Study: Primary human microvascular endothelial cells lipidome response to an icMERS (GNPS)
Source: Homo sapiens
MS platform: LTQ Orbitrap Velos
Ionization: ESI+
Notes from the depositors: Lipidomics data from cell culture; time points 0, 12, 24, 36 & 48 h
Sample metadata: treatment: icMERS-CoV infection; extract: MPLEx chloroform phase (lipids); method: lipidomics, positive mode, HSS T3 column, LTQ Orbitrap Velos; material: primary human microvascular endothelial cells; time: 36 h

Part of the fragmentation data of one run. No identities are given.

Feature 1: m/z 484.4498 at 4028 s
strong (>30%): 427.4520 428.4891

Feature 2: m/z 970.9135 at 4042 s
strong (>30%): 953.0247
medium (5-30%): 355.4154 439.4354 451.4357 465.4406 467.5065 491.6000 493.4910 563.6554 603.7670 604.8850 609.7971 613.5936 621.6934 630.6649 631.6514 632.6898 656.6956 657.7840 658.6943 686.7007 688.6781 814.8873 849.1631 883.1092 909.1801 911.0416 911.9374 912.9650 925.2136 929.7259 935.9096 938.9114 952.3913 953.9889 961.6586

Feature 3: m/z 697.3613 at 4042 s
strong (>30%): 352.3922 510.5222 524.5373 538.5528 552.5686 566.5844 580.6003 594.6158 608.6308 678.7142 679.7227
medium (5-30%): 242.2470 256.2623 270.2778 282.2778 284.2936 300.2881 311.2930 353.3958 355.3789 356.3839 384.3824 464.5170 478.5335 492.5494 496.5068 511.5251 525.5421 539.5566 553.5722 567.5888 581.6027 595.6180 609.6344 622.6476 623.6501

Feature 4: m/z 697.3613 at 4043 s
strong (>30%): 678.7879 679.7564
medium (5-30%): 323.3467 510.6083 524.6057 538.6135 552.6508 566.7462 580.7002 594.6901 595.7231 608.7469 680.4310
weak (<5%): 311.3339 340.0911 353.4244 355.4214 368.4181 478.5840 496.5473 506.6591 511.5804 520.6821 525.5527 534.8251 539.6245 548.6277 553.7138 564.6558 567.6595 581.7222 609.7353 622.7244 623.8056 660.7408 661.7975

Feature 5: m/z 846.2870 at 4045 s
strong (>30%): 149.0443 184.0727 221.0835 225.0421 281.0501
medium (5-30%): 147.0651 207.0317 239.0941 295.1018 299.0606 355.0691 369.1200
weak (<5%): 124.9992 167.0548 185.0765 209.0107 227.0223 285.0092 313.1126 341.0163 359.0281

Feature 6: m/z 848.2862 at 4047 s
strong (>30%): 149.0442 184.0725 221.0834 225.0421 239.0939
medium (5-30%): 147.0649 151.0409 185.0764 207.0315 208.0317 209.0279 222.0837 223.0801 226.0423 227.0386 240.0957 241.0898 281.0500 282.0504 283.0471 295.1017 296.1012 297.1006 299.0606 301.0566 355.0681 369.1203
weak (<5%): 124.9993 148.0634 150.0426 167.0540 285.0094 300.0592 356.0685 357.0676 371.1161

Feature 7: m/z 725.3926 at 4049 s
strong (>30%): 351.3810 707.7703 708.5319
medium (5-30%): 333.3873 339.9550 364.3061 365.3419 524.6699 623.6615 667.7403 668.9216 669.6285 706.8018
weak (<5%): 193.2227 207.2420 254.0843 255.0674 350.0658 361.4337 362.3170 454.4004 467.4892 468.3671 508.4774 567.5747 585.6609 608.8090 613.3901 627.7211 641.6733 664.6622 665.8418 666.7540 690.8372 697.6973 705.7650

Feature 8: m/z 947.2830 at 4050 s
strong (>30%): 887.8290 911.8597 928.8931 929.9078
medium (5-30%): 423.3682 426.3423 454.4281 550.7108 578.4960 613.5572 615.6231 629.6190 649.5768 650.5350 663.6172 664.5821 673.6796 788.8989 817.7160 830.7364 865.6088 870.2350 871.8672 872.9158 876.8691 883.9475 885.0822 886.8429 888.8885 893.7693 894.9086 897.7487 901.0383 911.0696 912.9373 930.9630

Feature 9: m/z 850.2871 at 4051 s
strong (>30%): 184.0275 221.0435 222.0992 223.0862 295.0528 296.0735 297.0744 369.0818 370.0698 371.1146 372.1843 831.7299 833.0253
medium (5-30%): 206.9808 209.0080 224.0884 225.0602 281.0222 282.0584 283.0806 298.0877 299.1367 373.1179 445.1135 521.2767 522.4756 549.6531 550.5376 551.6459 576.5660 577.5737 791.7174 793.7953 794.7230 814.8740 833.7830

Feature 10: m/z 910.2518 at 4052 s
strong (>30%): 357.0462 429.0580 430.0940 431.0958 432.1525 433.1478 891.9666 892.9525
medium (5-30%): 283.0417 341.0926 342.0720 343.0735 344.9971 355.1518 356.1222 358.0587 359.1046 507.2640 577.6843 578.5891 592.7440 602.7419 617.5967 618.6797 746.7462 847.6539 849.8211 851.9243 852.9623 853.8256 856.7341 858.8428 863.6627 874.8621 875.9601 893.7509

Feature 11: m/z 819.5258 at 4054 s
strong (>30%): 445.4855 463.5096
medium (5-30%): 322.0105 802.0175 802.7523
weak (<5%): 184.0899 277.2905 333.3607 375.3576 464.3700 634.7050 678.8361 758.9608 800.2111 801.1229

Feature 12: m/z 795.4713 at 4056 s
strong (>30%): 403.4460 421.4227
medium (5-30%): 184.0429 339.9616 393.4473 739.6536 776.7155 777.8185 778.5262
weak (<5%): 291.2633 333.4106 392.7856 493.3949 494.5317 496.4880 606.7004 653.7932 654.5676 711.8425 737.7151 738.7440 759.2888 759.9885 760.8484 767.7825

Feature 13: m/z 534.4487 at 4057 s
strong (>30%): 516.5572
medium (5-30%): 123.0471 308.3602 310.3579 350.4054 366.2798 436.4587 448.3625 464.7300 474.4664 478.5081 498.4928 504.5562 515.5865 517.5032

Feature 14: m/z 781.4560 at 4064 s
strong (>30%): 389.4592 407.4557
medium (5-30%): 340.0921 725.8505 762.9355 763.8603 764.5048
weak (<5%): 390.3268 392.3685 393.4130 406.0411 408.2307 519.5751 640.7181 707.7766 723.9543 725.0958 745.8738 746.8098 753.9915

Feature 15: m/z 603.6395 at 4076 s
strong (>30%): 585.6682
medium (5-30%): 165.1746 265.2778 321.3492 351.3790 393.4525 477.5541 529.5981 545.7252 561.6120 567.6354
weak (<5%): 137.1134 151.1430 183.2091 193.1984 221.2260 225.2250 266.2659 267.3158 309.3275 323.3766 337.3724 379.4201 394.4102 407.4301 421.5082 463.5099 491.5823 501.7313 505.6594 527.6693 533.6395 543.7574 547.6870 557.7131 586.6876

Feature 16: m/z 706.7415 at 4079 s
strong (>30%): 688.6662 689.7139 706.7440
medium (5-30%): 184.1047 646.6991 648.7635 670.9041 671.8378
weak (<5%): 339.3153 352.4272 363.3906 370.4094 379.2919 398.4833 408.4440 424.7173 446.4056 544.6462 565.6154 576.9595 580.4000 590.7664 594.6077 604.6808 606.8151 619.1181 628.7305 630.6661 632.6707 643.6412 647.6827 650.6972 653.6317 660.8195 661.6947 674.8198

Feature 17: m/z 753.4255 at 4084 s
strong (>30%): 379.3890 696.6881 697.6584
medium (5-30%): 339.9748 361.3464 641.5881 695.8112 734.7967 735.8013 736.5123
weak (<5%): 362.3641 390.4611 392.4162 393.4328 440.4773 468.5630 612.5646 622.6880 640.6614 655.7221 693.5158 698.7342 718.8196

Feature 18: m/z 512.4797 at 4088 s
strong (>30%): 300.3212

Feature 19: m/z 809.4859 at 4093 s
strong (>30%): 417.4724 435.4456
medium (5-30%): 340.0031 792.3642
weak (<5%): 305.3271 321.2688 333.3422 416.2835 434.1982 452.5344 791.1724

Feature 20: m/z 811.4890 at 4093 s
strong (>30%): 417.4831 419.4524 435.4352 436.4669 794.6312
medium (5-30%): 339.9982 341.0327 342.1109 792.9460 793.8902
weak (<5%): 184.1829 184.8332 209.1825 212.2178 222.1360 241.2626 249.2478 381.0269 405.7531 452.5123 454.3635 531.6747 537.7748 545.4081 549.4813 580.6688 643.7489 681.0179 699.5565 708.5312 712.0042 754.1208 776.8074 783.9822 801.4994

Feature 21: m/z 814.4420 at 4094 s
strong (>30%): 184.0726
medium (5-30%): 109.1005 185.0762 313.2731 339.2879 543.4384 629.5474 814.4420
weak (<5%): 93.0691 95.0849 97.1006 107.0851 111.1163 121.1002 123.1163 124.9990 135.1164 137.1314 149.1310 151.1476 163.1465 165.1645 237.2193 311.2570 341.3066 378.4079 423.3816 451.4145 476.3875 521.4510 547.4700 569.4554

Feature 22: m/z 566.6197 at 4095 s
strong (>30%): 282.3144 300.3249 566.6274
medium (5-30%): 267.2672 298.3097
weak (<5%): 97.1006 111.1163 272.2941 296.3296 310.3455 314.3037 326.3411 328.3560 338.3770 356.3871 518.5605 536.5737 548.5641 548.6337

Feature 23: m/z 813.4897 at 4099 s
strong (>30%): 184.0728
weak (<5%): 95.0856 111.1160 123.1163 125.0000 167.8845 172.0804 222.1971 226.1664 306.9949 351.4338 494.0401 575.2716 773.4033

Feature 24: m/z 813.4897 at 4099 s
strong (>30%): 184.1242 419.4621 436.5015 437.4698 794.8262 795.7910 796.5941
medium (5-30%): 342.0005 342.9111 417.4952 418.4745 435.4666 438.4527 439.4956 474.1169 475.5220 628.6630 753.5851 754.7717 755.8033 777.7560
weak (<5%): 208.0541 291.1861 307.3610 340.8752 479.5759 511.6130 513.5858 631.8013 711.9110 725.8749 741.8435 756.8958 757.7650 767.8475 778.6995

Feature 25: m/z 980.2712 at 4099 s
strong (>30%): 149.0442 221.0835 225.0421 281.0500 285.0084 299.0605 341.0162 355.0685 359.0270
medium (5-30%): 147.0650 167.0548 207.0317 209.0109 239.0940 265.0186 266.9979 283.0291 324.9850 326.9645 344.9750 400.9830 415.0352 418.9928
weak (<5%): 91.0567 190.9987 223.0626 268.9767 339.0366 342.9950 399.0050 429.0853 460.9486 475.0034 534.9661

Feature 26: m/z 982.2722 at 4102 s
strong (>30%): 149.0442 221.0836 225.0421 239.0947 281.0500 299.0605 341.0164 342.0168 343.0143 355.0683 356.0684 357.0663 359.0274
medium (5-30%): 147.0651 167.0551 207.0316 222.0842 223.0801 226.0440 227.0395 266.9974 282.0493 283.0497 285.0085 300.0625 301.0579 326.9657 344.9775 360.0285 361.0246 400.9851 415.0345 416.0356 417.0312 429.0886 431.0862

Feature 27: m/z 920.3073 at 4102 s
strong (>30%): 149.0442 221.0835 225.0420 281.0499
medium (5-30%): 147.0650 207.0316 239.0941 295.1017 299.0605 355.0687 369.1207
weak (<5%): 167.0547 184.0727 209.0110 227.0216 266.9983 285.0081 313.1123 341.0160 359.0268 550.5903

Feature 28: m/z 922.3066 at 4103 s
strong (>30%): 149.0442 221.0835 225.0420 281.0500
medium (5-30%): 147.0651 151.0410 184.0727 207.0316 208.0314 209.0111 222.0838 223.0800 226.0423 227.0382 239.0939 240.0948 241.0907 282.0506 283.0467 295.1021 296.1021 297.0990 299.0608 300.0598 301.0587 355.0683
weak (<5%): 150.0433 167.0550 313.1110 319.2227 356.0695 357.0662 369.1223 371.1168 552.6008 639.4928

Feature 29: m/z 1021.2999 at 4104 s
strong (>30%): 496.5234 497.6084 524.5773 525.6559 658.5844 659.6295 1003.0305 1004.0278
medium (5-30%): 391.4330 468.4979 482.5016 539.6525 613.6395 614.6312 630.6052 631.7087 660.6867 764.7178 877.2483 888.9440 891.9698 908.8047 919.2686 934.0243 936.3095 940.3077 942.2519 947.0886 961.1146 961.9404 964.0415 975.2832 985.8098 1005.0899 1012.2321
weak (<5%): 963.1373

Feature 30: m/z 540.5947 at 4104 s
strong (>30%): 540.5965
medium (5-30%): 232.1690 282.3149 283.3181 296.3304 297.3338 521.5838 522.5876
weak (<5%): 284.3214 298.3370 301.3281 325.3650

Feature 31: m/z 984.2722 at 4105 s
strong (>30%): 149.0442 221.0834 222.0838 223.0799 225.0421 281.0498 282.0503 283.0471 299.0602 300.0604 301.0577 341.0155 342.0164 343.0139 355.0685 356.0692 357.0660 359.0273 361.0243 417.0327
medium (5-30%): 147.0650 151.0407 207.0314 226.0415 227.0387 239.0937 266.9976 285.0081 287.0051 344.0148 358.0666 360.0276 415.0336 416.0372 418.0339 431.0848

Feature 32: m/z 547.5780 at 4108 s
strong (>30%): 474.4606 529.6520 530.5744
medium (5-30%): 137.1433 151.1482 193.1922 235.2723 267.2939 309.2749 323.2822 337.3435 351.4043 379.4069 407.4444 421.5070 463.5411 477.5647 491.5656
weak (<5%): 141.1286 153.1801 183.2081 207.2445 225.2753 277.3438 295.3485 305.3469 361.4086 445.4953 459.7094 472.9789 475.4378 511.6088 515.5873

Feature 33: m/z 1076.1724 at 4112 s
strong (>30%): 524.7253 552.7385
medium (5-30%): 525.5782 553.5646
weak (<5%): 296.7839 506.8408 538.6983

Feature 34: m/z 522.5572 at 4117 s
strong (>30%): 522.6716
medium (5-30%): 521.8449

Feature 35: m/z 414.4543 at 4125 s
strong (>30%): 358.4072
weak (<5%): 340.4085

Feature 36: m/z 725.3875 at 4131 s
strong (>30%): 351.3669 706.8369 707.8131 708.4897
medium (5-30%): 340.0591 364.3766 365.3196 669.6747 689.8105 690.8570
weak (<5%): 215.0676 269.2547 361.3261 362.4490 440.4804 473.4362 489.5204 517.5738 585.6964 597.6934 599.5139 608.8872 623.7979 627.7554 641.7578 654.8047 662.8635 665.9921 666.7397 667.7899 668.6847 671.8205 679.6940 681.8254 688.9095 705.8603

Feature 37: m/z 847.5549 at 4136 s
strong (>30%): 473.5068 491.5165
medium (5-30%): 322.0141 662.7337 828.9389 830.0085 830.6524
weak (<5%): 184.0332 291.1789 293.3365 305.3321 319.3339 333.3324 361.3892 363.3106 375.3601 403.4905 417.5043 472.5679 492.3160 508.4758 591.5113 661.7986 786.9800 787.8860 789.7136 791.7975 812.8938

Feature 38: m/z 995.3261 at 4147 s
strong (>30%): 149.0441 221.0834 225.0420 239.0941 281.0498
medium (5-30%): 147.0653 150.0438 151.0412 167.0555 207.0317 222.0841 223.0795 226.0427 227.0375 240.0923 282.0505 283.0474 295.1003 299.0600 300.0612 301.0603 355.0690
weak (<5%): 120.1034 131.0385 169.1521 184.0704 209.0101 241.0910 357.0720 497.6854 552.9778 588.1716 615.0590 706.7049 737.5766 827.8398

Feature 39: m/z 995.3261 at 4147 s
strong (>30%): 149.0442 221.0833 225.0421 281.0494
medium (5-30%): 147.0649 167.0544 207.0311 209.0103 222.0843 226.0424 239.0941 240.0936 282.0502 295.1023 299.0602 300.0598 355.0696 369.1200
weak (<5%): 91.9229 150.0434 208.0318 245.1058 266.9969 267.2794 285.0076 296.1002 356.0697 370.1210 461.8173 530.2263 657.7530 698.6342 800.1140 841.0273 861.2420 989.9054

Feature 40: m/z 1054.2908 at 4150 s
strong (>30%): 149.0441 221.0834 225.0420 281.0498 285.0086 299.0604 341.0161 355.0685 359.0270 415.0348
medium (5-30%): 147.0651 167.0545 207.0313 239.0937 266.9980 326.9648 344.9753 400.9835 418.9904 429.0871 475.0001
weak (<5%): 142.0154 192.9819 209.0103 223.0600 248.0738 248.1188 293.8011 295.1012 324.9849 348.3405 450.1018 460.9515 573.6160 657.7737 818.1627
